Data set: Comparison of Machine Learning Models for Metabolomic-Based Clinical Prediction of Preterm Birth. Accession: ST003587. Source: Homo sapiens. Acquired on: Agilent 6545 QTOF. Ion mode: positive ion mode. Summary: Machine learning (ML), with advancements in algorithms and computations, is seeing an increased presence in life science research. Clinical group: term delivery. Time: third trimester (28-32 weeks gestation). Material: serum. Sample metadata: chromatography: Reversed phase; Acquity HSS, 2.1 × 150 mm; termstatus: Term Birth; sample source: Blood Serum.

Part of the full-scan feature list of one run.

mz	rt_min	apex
203.053	0.92	3.9e4
80.948	0.92	3.1e3
136.048	0.92	3.0e4
184.096	0.92	4.1e3
140.069	0.93	2.9e4
146.118	0.93	9.1e3
115.037	0.94	6.5e4
215.070	0.94	1.1e4
338.050	0.94	3.5e3
118.123	0.95	5.3e4
214.142	0.95	9.9e3
160.134	0.96	5.0e4
113.108	0.96	5.6e3
202.181	0.97	6.3e5
192.161	0.97	5.8e5
174.149	0.97	2.6e4
102.092	0.97	3.1e3
158.155	0.97	1.4e5
229.155	0.97	8.0e3
173.092	0.97	5.3e3
199.117	0.97	4.2e3
258.110	1.00	6.2e4
132.077	1.00	3.6e4
118.086	1.01	7.9e4
138.054	1.01	3.6e3
182.081	1.01	3.2e3
144.102	1.01	3.0e3
116.071	1.02	5.3e4
189.074	1.03	2.8e5
186.087	1.03	3.5e3
169.035	1.03	3.2e3
233.063	1.05	8.6e3
130.086	1.05	5.3e3
72.081	1.06	3.9e3
130.050	1.07	7.3e3
187.058	1.08	3.4e3
259.026	1.12	8.0e3
112.530	1.16	3.5e3
238.013	1.16	3.0e3
112.028	1.16	6.8e4
269.054	1.20	5.1e3
113.964	1.20	3.7e3
177.007	1.21	1.2e4
140.069	1.21	4.6e3
192.980	1.21	3.1e3
189.074	1.22	3.1e5
160.134	1.23	8.0e3
118.086	1.23	1.9e5
72.081	1.23	1.7e4
192.160	1.24	2.9e5
169.036	1.24	5.6e4
150.058	1.24	4.1e4
280.139	1.24	1.8e4
130.050	1.24	1.6e4
174.149	1.24	1.4e4
130.086	1.24	9.3e3
202.181	1.25	6.3e5
158.154	1.25	3.1e5
137.046	1.25	1.9e5
121.051	1.25	1.5e5
182.082	1.25	1.3e5
136.076	1.25	2.7e4
102.127	1.25	1.7e4
123.044	1.25	8.0e3
276.216	1.25	7.8e3
133.032	1.25	7.8e3
269.087	1.25	7.0e3
262.128	1.25	6.1e3
113.107	1.25	4.3e3
220.118	1.25	3.7e3
208.154	1.25	3.6e3
165.054	1.26	1.6e4
156.138	1.26	1.6e4
159.028	1.26	1.4e4
291.104	1.26	9.9e3
291.069	1.26	8.3e3
216.159	1.26	4.6e3
119.049	1.26	4.3e3
180.101	1.26	3.7e3
124.076	1.26	3.5e3
147.044	1.26	3.2e3
172.133	1.26	3.1e3
138.091	1.26	3.1e3
132.102	1.26	3.1e5
86.096	1.26	3.3e4
294.154	1.26	1.4e4
229.155	1.26	1.0e4
215.016	1.26	9.2e3
173.091	1.26	7.7e3
263.110	1.26	5.4e3
198.074	1.26	5.4e3
276.143	1.26	5.1e3
174.118	1.26	3.0e3
187.057	1.27	7.7e3
221.033	1.29	3.5e3
129.052	1.29	2.1e4
135.003	1.30	7.7e3
231.084	1.30	3.0e3
171.063	1.31	1.1e5
261.094	1.32	5.5e3
173.078	1.34	8.5e3
112.028	1.36	1.8e4
157.047	1.37	1.1e4
158.964	1.39	6.2e3
132.103	1.49	6.3e5
86.097	1.50	5.6e4
212.090	1.50	7.6e3
175.048	1.55	1.2e4
108.042	1.55	8.6e3
155.082	1.56	3.3e3
177.007	1.60	1.1e4
138.053	1.60	3.1e3
141.958	1.61	4.8e3
203.008	1.61	4.8e4
153.066	1.64	4.0e3
228.084	1.65	9.0e3
185.079	1.69	5.6e3
215.053	1.70	1.7e4
171.063	1.70	7.3e3
116.070	1.70	5.6e3
172.097	1.70	5.8e3
245.100	1.72	2.4e4
213.073	1.72	5.0e3
212.090	1.72	3.9e3
157.083	1.75	3.5e3
203.139	1.75	5.4e3
113.963	1.75	3.9e3
155.068	1.76	5.1e3
149.019	1.78	7.6e3
235.049	1.79	8.2e3
151.096	1.79	4.1e3
173.079	1.80	5.4e5
154.047	1.80	8.5e3
143.068	1.86	4.6e3
118.086	1.90	7.6e3
231.084	1.93	3.1e3
169.048	1.95	9.7e4
185.079	1.95	4.7e4
289.089	1.95	2.2e4
140.069	1.95	3.3e4
139.033	1.96	3.2e3
191.030	1.96	1.6e4
189.014	1.97	4.3e3
212.089	1.97	1.8e4
167.032	1.97	1.4e4
247.072	1.98	3.4e3
245.099	2.03	2.9e4
100.112	2.05	7.0e3
199.058	2.07	3.2e3
198.074	2.11	3.0e3
152.070	2.16	3.1e3
189.102	2.16	1.5e4
191.079	2.17	3.5e3
231.084	2.18	5.6e3
161.019	2.21	9.4e3
171.063	2.26	4.8e3
213.073	2.28	5.0e3
143.068	2.30	5.4e3
186.113	2.34	9.7e4
245.100	2.37	3.9e4
138.092	2.43	3.6e4
157.084	2.44	7.4e3
194.079	2.45	3.7e4
187.094	2.47	1.4e4
305.147	2.52	7.4e3
103.055	2.53	3.1e4
323.157	2.53	4.8e3
166.087	2.54	7.3e5
120.081	2.54	3.9e5
131.049	2.54	3.2e3
189.044	2.60	3.5e3
185.078	2.62	3.0e3
227.089	2.63	3.9e3
100.076	2.64	7.5e4
122.058	2.64	3.9e4
203.053	2.65	5.0e3
213.073	2.66	3.4e4
154.085	2.70	1.6e5
132.102	2.70	2.5e4
192.064	2.73	5.2e3
183.063	2.78	5.0e4
205.045	2.78	3.7e3
89.507	2.79	5.7e3
168.063	2.81	7.9e3
201.110	2.84	1.0e5
207.088	2.86	4.5e3
229.070	2.87	1.1e4
201.074	2.88	6.6e3
100.076	2.89	4.3e3
211.094	2.89	3.9e3
184.170	2.93	1.2e4
217.106	2.96	7.2e5
157.084	2.96	1.3e5
195.123	2.96	1.2e4
279.075	2.96	3.0e3
239.138	2.97	2.6e4
138.052	2.98	3.3e3
228.121	2.99	2.1e4
211.094	3.00	6.6e3
187.095	3.01	2.0e4
171.063	3.01	4.7e3
185.043	3.02	8.1e3
232.154	3.04	3.3e3
268.115	3.06	4.5e3
168.064	3.07	4.0e3
171.100	3.07	1.5e4
170.118	3.07	7.2e3
181.072	3.08	6.2e3
431.225	3.08	5.2e3
185.079	3.08	5.1e3
301.125	3.09	1.4e4
197.079	3.12	1.4e4
201.111	3.13	2.5e5
231.170	3.13	7.5e3
157.084	3.15	2.2e5
219.054	3.15	4.8e3
68.993	3.16	3.7e3
227.139	3.18	4.3e3
185.042	3.18	1.5e4
195.110	3.18	1.3e4
258.206	3.20	3.5e3
207.110	3.21	1.8e4
302.196	3.21	1.3e4
376.232	3.21	1.1e4
223.058	3.22	9.5e3
239.139	3.24	2.0e4
152.071	3.24	1.3e4
174.052	3.24	1.0e4
215.089	3.24	9.0e3
261.121	3.26	3.9e3
187.095	3.27	1.1e5
140.143	3.27	4.7e3
169.084	3.27	2.3e4
404.215	3.27	3.4e3
229.068	3.29	2.8e4
332.206	3.29	1.2e4
125.986	3.30	4.4e3
258.170	3.30	3.9e3
181.083	3.32	4.5e3
199.094	3.32	4.5e3
211.094	3.33	1.0e4
305.147	3.34	1.5e4
542.293	3.35	3.5e3
323.157	3.35	3.4e3
207.061	3.35	1.8e4
185.079	3.36	3.3e4
127.075	3.36	9.4e3
247.049	3.36	4.6e3
215.089	3.38	5.5e3
485.357	3.38	3.9e3
224.090	3.38	8.0e4
243.183	3.38	9.6e3
197.079	3.39	3.3e4
303.141	3.40	1.4e4
223.108	3.40	3.3e3
261.131	3.41	7.0e4
293.147	3.41	4.2e3
227.088	3.42	6.3e3
157.084	3.43	3.9e5
135.102	3.43	5.3e3
173.019	3.43	3.4e3
167.002	3.43	3.0e3
263.137	3.44	1.8e4
183.063	3.44	1.2e4
221.170	3.46	1.0e4
200.129	3.46	4.5e3
205.098	3.46	3.0e5
188.072	3.46	2.9e5
434.226	3.46	4.1e4
146.060	3.46	8.6e3
159.091	3.46	6.0e3
132.081	3.46	4.6e3
416.216	3.47	8.0e4
144.081	3.47	6.7e3
118.065	3.47	5.9e3
209.079	3.47	3.3e3
229.104	3.48	3.7e3
223.058	3.49	4.9e3
305.157	3.50	2.5e4
219.110	3.50	7.5e3
183.100	3.50	5.6e3
372.188	3.52	4.3e3
231.121	3.53	1.1e4
233.063	3.53	5.8e3
281.113	3.53	4.0e3
241.104	3.54	5.3e3
217.098	3.54	5.0e3
199.157	3.54	6.6e3
506.246	3.55	3.8e3
144.174	3.56	6.2e3
432.209	3.56	3.4e3
175.035	3.57	9.1e4
305.097	3.57	1.8e4
169.017	3.57	1.3e4
150.044	3.57	7.2e3
153.053	3.57	6.6e3
113.060	3.57	6.2e3
299.080	3.57	4.5e3
327.079	3.58	1.7e4
105.526	3.58	6.8e3
261.123	3.58	4.6e3
227.089	3.59	6.2e4
241.155	3.59	3.8e4
151.033	3.59	2.0e4
251.175	3.59	2.0e4
103.089	3.59	1.5e4
121.089	3.59	1.1e4
126.091	3.59	4.7e3
542.294	3.59	4.2e3
300.217	3.59	1.0e4
201.110	3.61	2.6e4
181.084	3.62	1.2e4
239.089	3.62	4.7e3
219.110	3.63	3.1e3
199.094	3.63	7.2e3
183.063	3.63	4.8e3
114.092	3.67	2.3e5
136.074	3.67	9.2e4
379.193	3.67	3.8e4
102.092	3.67	4.5e3
277.152	3.70	7.1e4
256.191	3.70	1.1e4
255.170	3.70	3.9e3
305.157	3.71	2.6e4
195.099	3.71	9.8e3
213.110	3.71	8.1e3
231.121	3.72	9.6e3
141.091	3.73	9.8e4
101.531	3.73	1.7e4
123.081	3.73	1.5e4
95.086	3.73	1.5e4
225.044	3.73	7.0e3
131.049	3.73	5.0e3
142.054	3.73	4.5e3
122.044	3.73	4.4e3
180.578	3.73	4.3e3
200.164	3.73	3.3e3
160.065	3.73	3.1e3
81.017	3.73	3.1e3
163.073	3.74	5.0e3
227.089	3.74	2.3e4
374.205	3.76	2.6e4
159.113	3.77	5.2e3
261.121	3.77	4.2e4
225.110	3.78	8.9e3
233.126	3.79	4.3e3
178.084	3.82	3.3e3
453.245	3.82	9.1e3
430.230	3.82	5.1e3
196.041	3.82	4.2e3
271.115	3.83	6.3e3
229.104	3.83	3.8e3
545.293	3.83	3.4e3
130.159	3.83	6.9e4
179.068	3.83	1.0e4
211.094	3.85	4.8e4
527.284	3.85	2.9e4
247.144	3.85	2.4e4
269.126	3.85	1.2e4
239.089	3.85	8.4e3
188.071	3.85	4.9e3
181.084	3.85	4.2e3
209.079	3.86	1.4e4
275.146	3.86	6.4e3
202.181	3.88	6.2e4
212.129	3.90	1.6e4
193.047	3.90	6.3e3
253.155	3.90	4.8e3
201.110	3.92	3.8e4
316.212	3.93	1.7e5
374.204	3.93	3.9e3
246.170	3.93	3.5e3
147.041	3.93	3.4e3
234.111	3.94	3.0e5
125.060	3.94	7.2e3
225.159	3.94	4.1e3
239.126	3.95	6.8e4
349.183	3.95	2.4e4
123.081	3.95	5.5e3
122.060	3.96	3.2e4
277.152	3.96	1.3e4
263.074	3.97	4.5e3
291.168	3.97	4.6e3
515.283	3.98	3.9e3
261.121	3.98	3.5e4
223.094	3.98	2.5e4
217.098	3.98	5.3e3
656.361	4.02	4.0e3
239.089	4.03	3.2e3
154.123	4.03	1.4e4
245.136	4.03	8.7e3
638.352	4.04	2.5e4
197.079	4.04	4.5e4
275.146	4.04	1.4e4
156.081	4.04	6.7e3
167.068	4.05	4.2e3
272.186	4.06	1.5e5
485.273	4.07	2.4e4
195.100	4.07	3.8e4
242.175	4.07	1.2e4
